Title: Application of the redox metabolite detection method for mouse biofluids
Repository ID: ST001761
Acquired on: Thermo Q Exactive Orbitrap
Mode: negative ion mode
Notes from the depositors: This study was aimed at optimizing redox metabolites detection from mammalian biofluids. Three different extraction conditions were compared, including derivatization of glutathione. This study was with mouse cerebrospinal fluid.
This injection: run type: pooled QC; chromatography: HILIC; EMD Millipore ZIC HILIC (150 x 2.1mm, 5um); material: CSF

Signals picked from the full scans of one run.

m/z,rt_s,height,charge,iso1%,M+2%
160.991,471,4.4e4,-,-,-
189.021,471,4.1e4,-,-,-
150.002,471,3.9e4,-,-,-
266.002,471,3.9e4,-,-,-
287.052,471,3.2e4,-,-,-
350.043,472,6.7e4,-,-,-
228.009,472,7.0e4,-,-,-
380.065,472,5.6e4,-,-,-
178.095,472,3.0e4,-,-,-
100.988,472,2.9e4,-,-,-
220.983,474,2.9e5,-,-,-
331.054,474,1.2e5,-,-,-
133.014,474,9.3e4,-,-,-
308.981,474,8.4e4,-,-,-
382.965,474,6.8e4,-,-,-
276.987,474,6.2e4,-,-,-
416.947,474,5.7e4,-,-,-
395.045,474,5.5e4,-,-,-
145.051,474,5.3e4,-,-,-
175.013,474,4.5e4,-,-,-
406.965,474,3.4e4,-,-,-
145.123,474,3.1e4,-,-,-
316.037,474,2.8e4,-,-,-
396.971,475,1.5e5,-,-,-
406.998,475,4.2e4,-,-,-
167.021,475,4.1e5,1,11,-
337.058,475,2.3e5,1,9,-
226.012,475,2.3e5,-,-,-
369.013,475,1.4e5,1,11,-
94.925,475,1.2e5,-,-,-
222.981,475,1.2e5,-,-,-
249.042,475,1.1e5,-,-,-
229.987,475,9.6e4,-,-,-
381.049,475,9.3e4,-,-,-
134.865,475,8.5e4,-,-,-
152.996,475,7.7e4,-,-,-
291.053,475,7.6e4,-,-,-
277.037,475,5.8e4,-,-,-
317.032,475,5.0e4,-,-,-
116.983,475,4.6e4,-,-,-
280.939,475,4.0e4,-,-,-
146.025,475,4.0e4,-,-,-
144.002,475,3.9e4,-,-,-
128.983,475,3.9e4,-,-,-
200.020,475,3.7e4,-,-,-
298.047,475,3.3e4,-,-,-
365.084,475,3.3e4,-,-,-
74.962,475,3.0e4,-,-,-
446.991,475,3.0e4,-,-,-
365.054,475,3.0e4,-,-,-
277.145,475,2.9e4,-,-,-
374.010,475,2.8e4,-,-,-
323.079,476,5.2e4,-,-,-
201.052,477,3.3e5,1,9,-
135.023,477,3.0e5,-,-,-
215.033,477,8.5e4,-,-,-
379.003,477,7.7e4,-,-,-
373.063,477,5.3e4,-,-,-
359.048,477,4.7e4,-,-,-
353.036,477,4.3e4,-,-,-
185.118,477,3.5e4,-,-,-
431.031,477,3.2e4,-,-,-
163.018,478,1.4e5,-,-,-
309.053,478,1.1e5,-,-,-
211.001,478,7.8e4,-,-,-
535.053,478,7.1e4,-,-,-
131.035,478,5.3e4,-,-,-
216.954,478,4.0e4,-,-,-
294.179,478,3.5e4,-,-,-
249.025,478,3.4e4,-,-,-
280.236,478,3.3e4,-,-,-
350.073,478,3.2e4,-,-,-
263.058,479,1.5e5,-,-,-
135.024,480,3.9e5,-,-,-
299.062,480,1.6e5,-,-,-
118.041,480,6.8e4,-,-,-
262.062,480,5.3e4,-,-,-
352.070,480,5.2e4,-,-,-
336.062,480,4.5e4,-,-,-
457.069,480,3.1e4,-,-,-
236.174,480,3.0e4,-,-,-
578.949,480,2.9e4,-,-,-
248.046,480,2.8e4,-,-,-
245.007,480,2.8e4,-,-,-
426.937,481,3.8e5,1,26,-
260.993,481,2.8e5,-,-,-
350.975,481,2.2e5,-,-,-
341.019,481,1.9e5,-,-,-
321.985,481,1.7e5,-,-,-
364.991,481,1.4e5,-,-,-
377.034,481,1.4e5,-,-,-
276.988,481,1.4e5,-,-,-
303.974,481,1.1e5,-,-,-
416.948,481,8.7e4,-,-,-
586.993,481,8.7e4,-,-,-
182.010,481,8.5e4,-,-,-
74.991,481,7.4e4,-,-,-
275.013,481,6.5e4,-,-,-
194.997,481,6.1e4,-,-,-
312.172,481,6.0e4,-,-,-
187.025,481,5.5e4,-,-,-
101.004,481,4.6e4,-,-,-
418.996,481,4.2e4,-,-,-
187.098,481,3.8e4,-,-,-
169.123,481,3.2e4,-,-,-
406.965,481,2.8e4,-,-,-
378.049,481,2.7e4,-,-,-
279.069,483,1.2e5,-,-,-
507.058,483,6.1e4,-,-,-
118.015,483,5.4e4,-,-,-
351.055,483,4.3e4,-,-,-
337.018,483,4.1e4,-,-,-
352.058,483,3.4e4,-,-,-
246.057,484,4.0e4,-,-,-
309.046,484,3.2e5,1,14,-
308.067,484,1.8e5,-,-,-
287.038,484,1.3e5,-,-,-
320.998,484,1.2e5,-,-,-
145.008,484,1.1e5,-,-,-
134.988,484,1.1e5,-,-,-
202.036,484,6.1e4,-,-,-
179.056,484,5.0e4,-,-,-
99.045,484,4.6e4,-,-,-
282.061,484,4.4e4,-,-,-
323.060,484,3.8e4,-,-,-
473.047,484,3.6e4,-,-,-
353.005,484,3.5e4,-,-,-
224.083,484,3.4e4,-,-,-
135.037,486,2.4e5,-,-,-
96.977,486,1.0e5,-,-,-
479.063,486,5.8e4,-,-,-
451.068,486,5.6e4,-,-,-
411.978,486,4.9e4,-,-,-
343.052,486,4.7e4,-,-,-
350.054,486,4.7e4,-,-,-
279.073,486,3.9e4,-,-,-
344.991,486,3.9e4,-,-,-
295.013,486,3.7e4,-,-,-
367.050,486,3.4e4,-,-,-
305.212,486,3.0e4,-,-,-
269.212,486,2.7e4,-,-,-
92.928,487,1.7e5,-,-,-
328.060,487,9.7e4,-,-,-
351.008,487,9.7e4,-,-,-
391.001,487,7.2e4,-,-,-
167.987,487,7.1e4,-,-,-
181.985,487,6.2e4,-,-,-
250.947,487,5.5e4,-,-,-
334.992,487,4.2e4,-,-,-
101.005,487,3.9e4,-,-,-
310.998,487,3.6e4,-,-,-
271.067,488,3.5e5,1,10,-
426.937,488,2.6e5,-,-,-
260.993,488,2.1e5,-,-,-
289.037,488,2.0e5,-,-,-
194.986,488,2.0e5,-,-,-
229.987,488,1.9e5,-,-,-
197.808,488,1.9e5,-,-,-
350.975,488,1.6e5,-,-,-
309.916,488,1.5e5,-,-,-
353.054,488,1.5e5,-,-,-
321.985,488,1.4e5,-,-,-
132.868,488,1.4e5,-,-,-
276.987,488,1.1e5,-,-,-
364.991,488,9.7e4,-,-,-
213.982,488,9.3e4,-,-,-
303.974,488,9.2e4,-,-,-
586.992,488,8.9e4,-,-,-
365.993,488,8.1e4,-,-,-
316.991,488,8.0e4,-,-,-
84.009,488,7.9e4,-,-,-
161.026,488,7.8e4,-,-,-
170.053,488,6.9e4,-,-,-
416.947,488,6.5e4,-,-,-
157.037,488,6.2e4,-,-,-
244.023,488,5.9e4,-,-,-
171.066,488,5.1e4,-,-,-
312.172,488,5.0e4,-,-,-
309.023,488,4.6e4,-,-,-
254.221,488,4.4e4,-,-,-
93.001,488,4.3e4,-,-,-
362.993,488,3.8e4,-,-,-
333.063,488,3.6e4,-,-,-
445.052,488,3.4e4,-,-,-
362.054,488,3.2e4,-,-,-
326.073,488,3.0e4,-,-,-
257.028,488,2.7e4,-,-,-
180.991,490,2.6e5,-,-,-
214.996,490,1.8e5,-,-,-
195.811,490,1.6e5,-,-,-
315.057,490,1.4e5,-,-,-
199.805,490,1.0e5,-,-,-
157.012,490,9.2e4,-,-,-
127.004,490,8.1e4,-,-,-
288.041,490,8.1e4,-,-,-
334.058,490,7.5e4,-,-,-
160.842,490,7.3e4,-,-,-
238.007,490,7.2e4,-,-,-
332.062,490,5.4e4,-,-,-
229.000,490,5.2e4,-,-,-
